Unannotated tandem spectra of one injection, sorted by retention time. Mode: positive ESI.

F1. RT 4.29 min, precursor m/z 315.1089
SHORT (≤ 15 %) at m/z 109.068; 133.062; 150.061; 155.104; 173.093; 212.202; 216.083.
MEDIUM (15–50 %) at m/z 105.032; 177.088.
TALL (> 50 %) at m/z 149.057.

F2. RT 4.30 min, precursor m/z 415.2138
MEDIUM (15–50 %) at m/z 166.051; 171.099; 189.105; 228.130; 243.124; 261.107; 349.110; 361.272; 397.221.
TALL (> 50 %) at m/z 227.127.

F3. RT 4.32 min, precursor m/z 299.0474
MEDIUM (15–50 %) at m/z 223.027; 239.242; 241.159; 248.987; 250.990; 257.245; 266.999; 282.049.
TALL (> 50 %) at m/z 177.090; 281.050.

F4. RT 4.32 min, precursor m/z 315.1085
SHORT (≤ 15 %) at m/z 95.095; 127.070; 150.063; 151.067; 165.020; 197.150; 295.131.
MEDIUM (15–50 %) at m/z 105.033; 177.089.
TALL (> 50 %) at m/z 149.058.

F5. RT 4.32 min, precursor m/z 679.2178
SHORT (≤ 15 %) at m/z 164.072; 253.155; 291.173; 339.109; 367.145; 437.242.
MEDIUM (15–50 %) at m/z 338.108; 366.135.
TALL (> 50 %) at m/z 337.104; 365.133.

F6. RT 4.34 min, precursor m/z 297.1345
SHORT (≤ 15 %) at m/z 108.050; 133.065; 241.152; 248.979; 258.252; 259.204; 277.211; 281.047.
MEDIUM (15–50 %) at m/z 257.245.
TALL (> 50 %) at m/z 107.047.

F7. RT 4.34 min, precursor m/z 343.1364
SHORT (≤ 15 %) at m/z 106.034; 123.045; 125.096; 164.077; 173.095; 193.112; 211.136; 293.213.
MEDIUM (15–50 %) at m/z 105.032.
TALL (> 50 %) at m/z 163.074.

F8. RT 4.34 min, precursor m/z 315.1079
SHORT (≤ 15 %) at m/z 106.035; 139.110; 150.058; 177.088; 206.104; 222.119; 295.134.
MEDIUM (15–50 %) at m/z 105.032; 107.046.
TALL (> 50 %) at m/z 149.057.

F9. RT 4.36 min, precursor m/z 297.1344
SHORT (≤ 15 %) at m/z 127.004; 132.057; 133.099; 155.101; 177.088.
MEDIUM (15–50 %) at m/z 105.035; 108.053; 133.063; 257.245.
TALL (> 50 %) at m/z 107.048.

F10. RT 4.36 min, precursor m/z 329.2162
SHORT (≤ 15 %) at m/z 275.199; 294.211.
MEDIUM (15–50 %) at m/z 105.032; 139.114; 155.106; 157.121; 211.131; 295.188.
TALL (> 50 %) at m/z 149.058; 293.209.

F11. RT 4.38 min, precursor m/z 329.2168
SHORT (≤ 15 %) at m/z 157.119; 291.202; 294.214; 295.187; 311.213.
MEDIUM (15–50 %) at m/z 105.032; 139.110; 155.106; 293.206.
TALL (> 50 %) at m/z 149.059.

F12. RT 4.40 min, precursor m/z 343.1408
SHORT (≤ 15 %) at m/z 106.037; 126.099; 167.106; 193.121; 275.202; 301.139.
MEDIUM (15–50 %) at m/z 105.032; 164.076; 211.131.
TALL (> 50 %) at m/z 163.073.

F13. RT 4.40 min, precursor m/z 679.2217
SHORT (≤ 15 %) at m/z 184.118; 229.191; 339.256; 351.142; 367.148; 579.686.
MEDIUM (15–50 %) at m/z 337.102; 338.105; 366.137.
TALL (> 50 %) at m/z 365.133.

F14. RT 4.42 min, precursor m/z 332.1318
SHORT (≤ 15 %) at m/z 136.078; 137.098; 157.121; 213.101; 259.201; 277.210; 293.170.
MEDIUM (15–50 %) at m/z 105.032; 150.062.
TALL (> 50 %) at m/z 149.058.

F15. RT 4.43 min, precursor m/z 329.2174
SHORT (≤ 15 %) at m/z 139.108; 155.106; 157.122; 161.091; 173.116; 275.201; 311.222.
MEDIUM (15–50 %) at m/z 105.031; 293.209.
TALL (> 50 %) at m/z 149.058.

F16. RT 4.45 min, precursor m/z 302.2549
SHORT (≤ 15 %) at m/z 183.173; 200.198; 237.246; 249.219; 264.227; 268.253; 284.252.
MEDIUM (15–50 %) at m/z 236.234; 267.249.
TALL (> 50 %) at m/z 266.247.

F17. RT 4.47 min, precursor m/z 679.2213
SHORT (≤ 15 %) at m/z 121.101; 165.056; 206.107; 217.157; 239.019; 338.106; 400.735.
MEDIUM (15–50 %) at m/z 366.137.
TALL (> 50 %) at m/z 337.105; 365.134.

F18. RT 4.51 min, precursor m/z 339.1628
SHORT (≤ 15 %) at m/z 93.070; 120.060; 135.078; 139.080; 149.053; 178.056; 217.090; 274.078; 337.147.
TALL (> 50 %) at m/z 337.102.

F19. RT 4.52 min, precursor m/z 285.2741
SHORT (≤ 15 %) at m/z 93.072; 99.082; 103.074; 113.059; 191.174; 233.205; 243.227.
MEDIUM (15–50 %) at m/z 163.076; 241.232.
TALL (> 50 %) at m/z 240.231.

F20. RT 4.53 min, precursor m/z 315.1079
SHORT (≤ 15 %) at m/z 127.074; 128.064; 132.082; 141.087; 212.088; 243.065; 248.085.
MEDIUM (15–50 %) at m/z 105.031; 177.089.
TALL (> 50 %) at m/z 149.058.

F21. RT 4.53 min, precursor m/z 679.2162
SHORT (≤ 15 %) at m/z 109.068; 121.031; 175.113; 219.136; 316.864; 338.103; 367.145.
MEDIUM (15–50 %) at m/z 366.135.
TALL (> 50 %) at m/z 337.104; 365.135.

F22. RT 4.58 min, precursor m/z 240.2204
SHORT (≤ 15 %) at m/z 106.034; 122.108; 183.076; 183.174; 197.102; 206.138; 225.116.
MEDIUM (15–50 %) at m/z 105.032; 164.077.
TALL (> 50 %) at m/z 163.074.

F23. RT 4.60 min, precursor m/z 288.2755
MEDIUM (15–50 %) at m/z 106.089; 139.037; 181.072; 213.115; 235.082; 241.235; 242.246; 286.285.
TALL (> 50 %) at m/z 254.244; 272.257.

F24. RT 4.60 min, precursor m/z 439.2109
TALL (> 50 %) at m/z 155.109; 157.123; 210.111; 222.077; 259.131; 261.102; 340.205; 373.290; 423.230; 437.250.

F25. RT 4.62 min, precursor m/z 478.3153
SHORT (≤ 15 %) at m/z 149.058; 200.151; 239.099; 261.113; 277.214; 280.251; 317.287; 442.248.
MEDIUM (15–50 %) at m/z 147.113.
TALL (> 50 %) at m/z 316.281.

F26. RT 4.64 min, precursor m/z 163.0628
SHORT (≤ 15 %) at m/z 91.052; 106.038; 118.999; 119.049; 121.066; 133.098; 136.069; 142.992; 156.031.
TALL (> 50 %) at m/z 105.033.

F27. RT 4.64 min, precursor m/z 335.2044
MEDIUM (15–50 %) at m/z 106.039; 137.094; 149.058; 151.096; 172.113; 251.116; 288.985; 298.268; 300.173.
TALL (> 50 %) at m/z 150.062.

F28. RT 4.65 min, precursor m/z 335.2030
SHORT (≤ 15 %) at m/z 139.080; 185.120; 317.212.
MEDIUM (15–50 %) at m/z 105.032; 151.066; 265.150; 316.279; 317.290.
TALL (> 50 %) at m/z 149.057; 150.060.

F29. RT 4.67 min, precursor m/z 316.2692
SHORT (≤ 15 %) at m/z 93.070; 122.057; 150.059; 250.248; 277.171; 280.260; 298.299.
MEDIUM (15–50 %) at m/z 105.032; 177.090.
TALL (> 50 %) at m/z 149.058.

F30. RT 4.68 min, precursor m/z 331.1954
SHORT (≤ 15 %) at m/z 122.926; 125.096; 150.061; 171.098; 178.981; 189.109; 277.216; 279.196.
MEDIUM (15–50 %) at m/z 105.032.
TALL (> 50 %) at m/z 149.058.

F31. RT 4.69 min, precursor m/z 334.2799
SHORT (≤ 15 %) at m/z 106.036; 233.220; 279.191; 317.287.
MEDIUM (15–50 %) at m/z 150.063; 280.262; 298.272.
TALL (> 50 %) at m/z 105.031; 149.058; 316.284.

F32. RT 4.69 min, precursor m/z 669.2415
TALL (> 50 %) at m/z 135.074; 141.068; 154.078; 163.072; 227.132; 280.262; 335.218; 372.219; 505.904; 667.383.

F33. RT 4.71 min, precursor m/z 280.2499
MEDIUM (15–50 %) at m/z 107.073; 138.064; 161.093; 207.098; 227.173; 239.166; 245.131.
TALL (> 50 %) at m/z 149.021; 250.255; 278.245.

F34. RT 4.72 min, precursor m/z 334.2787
SHORT (≤ 15 %) at m/z 106.037; 110.104; 120.064; 139.075; 281.084; 292.177; 317.286.
MEDIUM (15–50 %) at m/z 105.032; 150.059.
TALL (> 50 %) at m/z 149.058.

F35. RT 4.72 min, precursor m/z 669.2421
MEDIUM (15–50 %) at m/z 105.069; 149.060; 366.139.
TALL (> 50 %) at m/z 95.048; 117.068; 157.102; 316.281; 337.102; 353.179; 667.281.

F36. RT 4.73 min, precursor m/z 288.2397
SHORT (≤ 15 %) at m/z 95.087; 184.177; 228.200; 270.242; 270.277.
MEDIUM (15–50 %) at m/z 106.084.
TALL (> 50 %) at m/z 227.198.

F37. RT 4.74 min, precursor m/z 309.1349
MEDIUM (15–50 %) at m/z 147.043; 162.065; 163.072; 178.074; 185.092; 255.097; 277.119.
TALL (> 50 %) at m/z 107.048; 161.057; 235.074.

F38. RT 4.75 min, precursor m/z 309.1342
TALL (> 50 %) at m/z 107.047; 137.057; 161.059; 162.065; 163.072; 185.092; 235.071; 255.097; 267.099; 277.122.

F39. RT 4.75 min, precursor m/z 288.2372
MEDIUM (15–50 %) at m/z 105.071; 106.086; 108.092; 109.101; 117.004; 123.012; 149.060; 149.099; 253.225.
TALL (> 50 %) at m/z 227.198.

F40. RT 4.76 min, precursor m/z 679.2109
SHORT (≤ 15 %) at m/z 151.074; 163.075; 316.125; 338.104; 339.108; 343.162; 367.137.
MEDIUM (15–50 %) at m/z 337.104; 366.139.
TALL (> 50 %) at m/z 365.134.

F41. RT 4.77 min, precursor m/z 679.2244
SHORT (≤ 15 %) at m/z 125.098; 243.099; 305.168; 337.244; 365.200; 367.141.
MEDIUM (15–50 %) at m/z 338.105; 366.137.
TALL (> 50 %) at m/z 337.101; 365.133.

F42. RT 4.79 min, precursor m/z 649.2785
SHORT (≤ 15 %) at m/z 108.057; 111.042; 149.059; 335.214; 365.131; 527.242.
MEDIUM (15–50 %) at m/z 156.075; 338.106.
TALL (> 50 %) at m/z 155.068; 337.103.

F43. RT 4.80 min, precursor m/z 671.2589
MEDIUM (15–50 %) at m/z 105.030; 149.059; 308.188; 332.149; 337.101; 341.140; 343.157; 365.128.
TALL (> 50 %) at m/z 163.072; 669.274.

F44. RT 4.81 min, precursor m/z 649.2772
SHORT (≤ 15 %) at m/z 166.097; 185.115; 315.125; 336.218; 364.215; 613.357; 631.566.
MEDIUM (15–50 %) at m/z 335.216; 338.103.
TALL (> 50 %) at m/z 337.101.

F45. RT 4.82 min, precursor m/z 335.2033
MEDIUM (15–50 %) at m/z 106.035; 143.954; 149.058; 151.064; 152.063; 257.109; 298.302; 316.278.
TALL (> 50 %) at m/z 150.062; 333.195.

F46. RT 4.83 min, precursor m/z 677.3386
SHORT (≤ 15 %) at m/z 230.242; 334.285; 338.103; 359.190.
MEDIUM (15–50 %) at m/z 105.031; 163.073; 335.217; 366.136.
TALL (> 50 %) at m/z 337.104; 365.133.

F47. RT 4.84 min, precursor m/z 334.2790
SHORT (≤ 15 %) at m/z 145.098; 150.061; 245.069; 250.252; 251.242; 280.263; 298.274.
MEDIUM (15–50 %) at m/z 105.032; 316.282.
TALL (> 50 %) at m/z 149.058.

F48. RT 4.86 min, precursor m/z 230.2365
MEDIUM (15–50 %) at m/z 150.059; 160.990; 178.999; 196.163; 210.064; 228.267.
TALL (> 50 %) at m/z 105.031; 149.058; 197.014; 212.231.

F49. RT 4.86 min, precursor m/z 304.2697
SHORT (≤ 15 %) at m/z 125.129; 157.083; 187.152; 199.069.
MEDIUM (15–50 %) at m/z 231.088; 256.263; 269.266; 287.275.
TALL (> 50 %) at m/z 268.263; 286.273.

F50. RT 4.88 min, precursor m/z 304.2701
SHORT (≤ 15 %) at m/z 88.912; 109.102; 115.112; 181.082; 256.262; 261.141; 269.266.
MEDIUM (15–50 %) at m/z 287.275.
TALL (> 50 %) at m/z 268.261; 286.273.

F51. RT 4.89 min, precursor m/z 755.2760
MEDIUM (15–50 %) at m/z 133.069; 135.078; 366.153; 753.277.
TALL (> 50 %) at m/z 129.068; 196.112; 314.184; 365.131; 443.280; 614.280.

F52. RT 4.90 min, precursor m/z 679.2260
SHORT (≤ 15 %) at m/z 111.083; 142.961; 261.119; 334.196; 338.104; 466.291; 594.068.
MEDIUM (15–50 %) at m/z 366.137.
TALL (> 50 %) at m/z 337.101; 365.133.

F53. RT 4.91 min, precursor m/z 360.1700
SHORT (≤ 15 %) at m/z 106.036; 193.153; 207.101; 251.046; 261.180; 268.068; 289.215.
MEDIUM (15–50 %) at m/z 105.032; 164.077.
TALL (> 50 %) at m/z 163.074.

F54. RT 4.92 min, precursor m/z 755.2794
TALL (> 50 %) at m/z 117.066; 121.066; 155.084; 211.141; 253.150; 272.179; 422.208; 485.228; 515.222; 753.273.

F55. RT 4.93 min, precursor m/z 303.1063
TALL (> 50 %) at m/z 98.971; 107.084; 113.056; 131.106; 145.084; 151.106; 212.020; 218.196; 285.277; 301.136.

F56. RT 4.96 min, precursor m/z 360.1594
SHORT (≤ 15 %) at m/z 106.034; 147.038; 164.076; 165.082; 263.240; 278.125; 321.207; 340.274.
MEDIUM (15–50 %) at m/z 105.032.
TALL (> 50 %) at m/z 163.074.

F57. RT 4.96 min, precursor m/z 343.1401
SHORT (≤ 15 %) at m/z 164.077; 165.081; 191.103; 208.158; 219.013; 273.098; 310.246; 341.265.
MEDIUM (15–50 %) at m/z 105.032.
TALL (> 50 %) at m/z 163.074.

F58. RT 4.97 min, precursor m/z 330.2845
SHORT (≤ 15 %) at m/z 150.062; 176.985; 189.110; 211.205; 264.268; 295.283; 312.289.
MEDIUM (15–50 %) at m/z 105.032.
TALL (> 50 %) at m/z 149.058; 294.276.

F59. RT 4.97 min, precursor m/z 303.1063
MEDIUM (15–50 %) at m/z 113.055; 138.094; 154.130; 239.148; 245.991; 285.280; 301.180.
TALL (> 50 %) at m/z 105.030; 149.059; 243.098.

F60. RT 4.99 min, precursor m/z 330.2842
SHORT (≤ 15 %) at m/z 150.056; 196.999; 229.215; 277.215; 293.211; 294.276; 312.277; 320.175.
MEDIUM (15–50 %) at m/z 105.033.
TALL (> 50 %) at m/z 149.058.

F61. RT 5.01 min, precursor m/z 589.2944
MEDIUM (15–50 %) at m/z 213.111; 383.206; 397.222; 416.231; 572.313.
TALL (> 50 %) at m/z 227.125; 401.214; 415.229; 553.295; 571.308.

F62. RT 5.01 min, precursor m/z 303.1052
TALL (> 50 %) at m/z 105.071; 106.084; 113.055; 117.053; 119.082; 169.039; 252.100; 256.949; 261.138; 301.141.

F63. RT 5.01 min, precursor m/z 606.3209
MEDIUM (15–50 %) at m/z 227.125; 365.132; 383.205; 402.214; 415.233; 416.232; 589.322.
TALL (> 50 %) at m/z 401.212; 553.299; 571.306.

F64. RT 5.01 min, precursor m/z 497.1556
MEDIUM (15–50 %) at m/z 105.068; 159.086; 167.108; 183.097; 199.061; 230.074; 263.114; 267.080; 324.225.
TALL (> 50 %) at m/z 261.110.

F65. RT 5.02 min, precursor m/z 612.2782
MEDIUM (15–50 %) at m/z 117.066; 123.085; 143.108; 177.158; 179.106; 334.202.
TALL (> 50 %) at m/z 267.154; 337.097; 338.099; 610.225.

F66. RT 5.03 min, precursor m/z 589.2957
MEDIUM (15–50 %) at m/z 227.126; 337.100; 383.206; 402.219; 416.232; 571.311; 572.314.
TALL (> 50 %) at m/z 401.215; 415.226; 553.298.

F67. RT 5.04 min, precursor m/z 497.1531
TALL (> 50 %) at m/z 111.079; 206.164; 261.109; 301.134; 337.096; 342.111; 372.208; 393.986; 461.170; 494.328.

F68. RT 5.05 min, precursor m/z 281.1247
SHORT (≤ 15 %) at m/z 170.064; 199.168; 221.042; 239.160; 263.082.
MEDIUM (15–50 %) at m/z 101.058; 105.032; 149.024; 279.229.
TALL (> 50 %) at m/z 163.073.

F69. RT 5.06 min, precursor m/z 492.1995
SHORT (≤ 15 %) at m/z 150.063; 342.097; 475.197.
MEDIUM (15–50 %) at m/z 105.033; 117.090; 193.084; 211.094; 265.107; 341.098.
TALL (> 50 %) at m/z 149.057.

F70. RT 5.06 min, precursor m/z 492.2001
SHORT (≤ 15 %) at m/z 149.024; 265.105; 399.144.
MEDIUM (15–50 %) at m/z 105.031; 117.090; 309.128; 341.100; 342.099.
TALL (> 50 %) at m/z 149.058; 193.085.

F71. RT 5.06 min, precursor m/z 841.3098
TALL (> 50 %) at m/z 91.052; 141.068; 157.099; 167.084; 279.170; 303.157; 421.197; 481.213; 701.317; 839.316.

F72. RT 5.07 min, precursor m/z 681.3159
SHORT (≤ 15 %) at m/z 160.990; 169.101; 210.119; 315.673; 366.207; 679.450.
MEDIUM (15–50 %) at m/z 337.104; 338.107; 366.135.
TALL (> 50 %) at m/z 365.134.

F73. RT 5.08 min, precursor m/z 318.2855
SHORT (≤ 15 %) at m/z 271.278.
MEDIUM (15–50 %) at m/z 105.032; 149.058; 150.060; 163.075; 177.089; 219.092; 282.277; 301.291.
TALL (> 50 %) at m/z 300.286.

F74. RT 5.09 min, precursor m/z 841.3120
TALL (> 50 %) at m/z 105.068; 167.081; 205.100; 250.156; 361.179; 525.275; 541.239; 542.229; 821.416; 837.429.

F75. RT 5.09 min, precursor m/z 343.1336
SHORT (≤ 15 %) at m/z 106.038; 164.075; 175.107; 219.178; 261.106; 263.166; 311.213; 327.206.
MEDIUM (15–50 %) at m/z 105.031.
TALL (> 50 %) at m/z 163.074.

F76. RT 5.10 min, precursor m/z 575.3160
MEDIUM (15–50 %) at m/z 337.102; 365.132; 369.227; 388.237; 558.335.
TALL (> 50 %) at m/z 227.126; 387.235; 415.232; 539.321; 557.331.

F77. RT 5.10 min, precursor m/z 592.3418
MEDIUM (15–50 %) at m/z 125.094; 369.227; 370.225; 388.239; 539.318; 555.351; 557.333.
TALL (> 50 %) at m/z 227.126; 387.234; 415.232.

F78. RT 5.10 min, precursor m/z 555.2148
TALL (> 50 %) at m/z 107.086; 111.085; 117.068; 131.084; 225.140; 227.124; 239.127; 337.103; 365.137; 535.312.

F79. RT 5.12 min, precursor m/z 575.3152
MEDIUM (15–50 %) at m/z 227.127; 365.133; 366.134; 369.221; 387.237; 415.232; 539.314; 557.323.
TALL (> 50 %) at m/z 261.108; 337.103.

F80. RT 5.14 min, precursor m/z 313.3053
SHORT (≤ 15 %) at m/z 109.097; 141.087; 150.060; 261.225; 295.223; 311.260.
MEDIUM (15–50 %) at m/z 105.031; 177.090; 268.259.
TALL (> 50 %) at m/z 149.058.

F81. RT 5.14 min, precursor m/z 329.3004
SHORT (≤ 15 %) at m/z 111.083; 121.099; 123.079; 195.140; 269.264; 279.031; 311.120.
MEDIUM (15–50 %) at m/z 105.033; 268.263.
TALL (> 50 %) at m/z 149.059.

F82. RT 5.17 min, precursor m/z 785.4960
SHORT (≤ 15 %) at m/z 95.086; 211.201; 212.211; 373.332; 437.195; 438.188.
MEDIUM (15–50 %) at m/z 269.265; 372.327.
TALL (> 50 %) at m/z 268.262; 371.324.

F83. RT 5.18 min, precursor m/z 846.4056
SHORT (≤ 15 %) at m/z 107.083; 281.135; 417.212; 433.242.
MEDIUM (15–50 %) at m/z 119.085; 135.078; 416.215; 432.236.
TALL (> 50 %) at m/z 415.210; 437.191.

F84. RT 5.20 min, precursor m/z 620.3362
SHORT (≤ 15 %) at m/z 153.089; 568.313.
MEDIUM (15–50 %) at m/z 125.095; 397.221; 416.233; 567.313; 586.328.
TALL (> 50 %) at m/z 227.127; 415.230; 585.326.

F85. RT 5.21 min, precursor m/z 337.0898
SHORT (≤ 15 %) at m/z 109.099; 195.105; 210.116; 245.078; 257.188; 257.249; 268.261; 295.227; 320.673.
TALL (> 50 %) at m/z 335.217.

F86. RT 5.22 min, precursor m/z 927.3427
MEDIUM (15–50 %) at m/z 305.187; 724.367.
TALL (> 50 %) at m/z 173.095; 219.108; 365.209; 507.230; 627.273; 923.011; 923.416; 923.433.

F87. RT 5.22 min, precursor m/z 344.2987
SHORT (≤ 15 %) at m/z 164.078; 276.270; 291.266; 306.277.
MEDIUM (15–50 %) at m/z 105.032; 278.280; 309.296; 326.304.
TALL (> 50 %) at m/z 163.074; 308.292.

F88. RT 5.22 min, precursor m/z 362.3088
SHORT (≤ 15 %) at m/z 164.077; 282.278; 308.289; 326.301; 342.299; 345.317; 360.352.
MEDIUM (15–50 %) at m/z 105.032; 344.314.
TALL (> 50 %) at m/z 163.074.

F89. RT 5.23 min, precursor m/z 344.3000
SHORT (≤ 15 %) at m/z 105.032; 106.035; 164.076; 225.219; 278.283; 291.268.
MEDIUM (15–50 %) at m/z 163.073; 309.294; 326.303.
TALL (> 50 %) at m/z 308.292.

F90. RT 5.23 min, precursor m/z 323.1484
MEDIUM (15–50 %) at m/z 217.124.
TALL (> 50 %) at m/z 105.068; 107.046; 115.053; 133.063; 151.073; 176.080; 177.087; 281.117; 321.104.

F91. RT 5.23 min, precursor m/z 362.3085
SHORT (≤ 15 %) at m/z 95.049; 107.047; 116.965; 164.078; 165.082; 342.298; 344.314; 360.305.
MEDIUM (15–50 %) at m/z 105.032.
TALL (> 50 %) at m/z 163.074.

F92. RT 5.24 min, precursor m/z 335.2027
MEDIUM (15–50 %) at m/z 105.035; 109.101; 137.131; 151.065; 230.116; 297.119; 300.184; 333.201.
TALL (> 50 %) at m/z 149.057; 150.061.

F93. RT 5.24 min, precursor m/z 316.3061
SHORT (≤ 15 %) at m/z 178.088; 263.205; 279.234.
MEDIUM (15–50 %) at m/z 150.062; 164.078; 177.089; 281.209.
TALL (> 50 %) at m/z 105.031; 149.058; 163.074.

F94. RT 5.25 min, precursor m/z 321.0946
TALL (> 50 %) at m/z 90.046; 105.067; 133.064; 151.075; 165.073; 176.079; 185.092; 191.103; 243.098; 319.221.

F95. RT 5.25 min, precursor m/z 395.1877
SHORT (≤ 15 %) at m/z 105.032; 106.036; 111.043; 123.041; 183.102; 377.194.
MEDIUM (15–50 %) at m/z 178.094; 201.110; 273.167.
TALL (> 50 %) at m/z 177.089.

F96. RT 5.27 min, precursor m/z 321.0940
TALL (> 50 %) at m/z 105.031; 111.074; 145.086; 149.124; 163.073; 259.169; 263.081; 302.189; 305.113; 307.186.

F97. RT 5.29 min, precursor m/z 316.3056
SHORT (≤ 15 %) at m/z 131.083; 201.159; 298.308.
MEDIUM (15–50 %) at m/z 105.032; 106.085; 150.061; 177.089; 256.232.
TALL (> 50 %) at m/z 149.058; 255.230.

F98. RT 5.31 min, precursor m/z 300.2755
SHORT (≤ 15 %) at m/z 105.031; 135.116; 211.203; 252.268; 264.264; 265.262; 275.257; 284.277.
MEDIUM (15–50 %) at m/z 283.282.
TALL (> 50 %) at m/z 282.278.

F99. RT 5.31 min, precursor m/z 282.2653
MEDIUM (15–50 %) at m/z 91.054; 97.101; 137.099; 149.024; 239.157; 253.269; 267.151.
TALL (> 50 %) at m/z 150.024; 263.198; 264.266.

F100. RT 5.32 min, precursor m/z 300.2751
SHORT (≤ 15 %) at m/z 105.035; 121.101; 135.115; 177.088; 252.266; 253.265; 257.243; 284.287.
MEDIUM (15–50 %) at m/z 283.280.
TALL (> 50 %) at m/z 282.277.

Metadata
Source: Homo sapiens
Instrument: maXis
Study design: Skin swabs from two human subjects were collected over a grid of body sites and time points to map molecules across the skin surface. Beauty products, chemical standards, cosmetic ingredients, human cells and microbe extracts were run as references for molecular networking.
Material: skin swab
Project: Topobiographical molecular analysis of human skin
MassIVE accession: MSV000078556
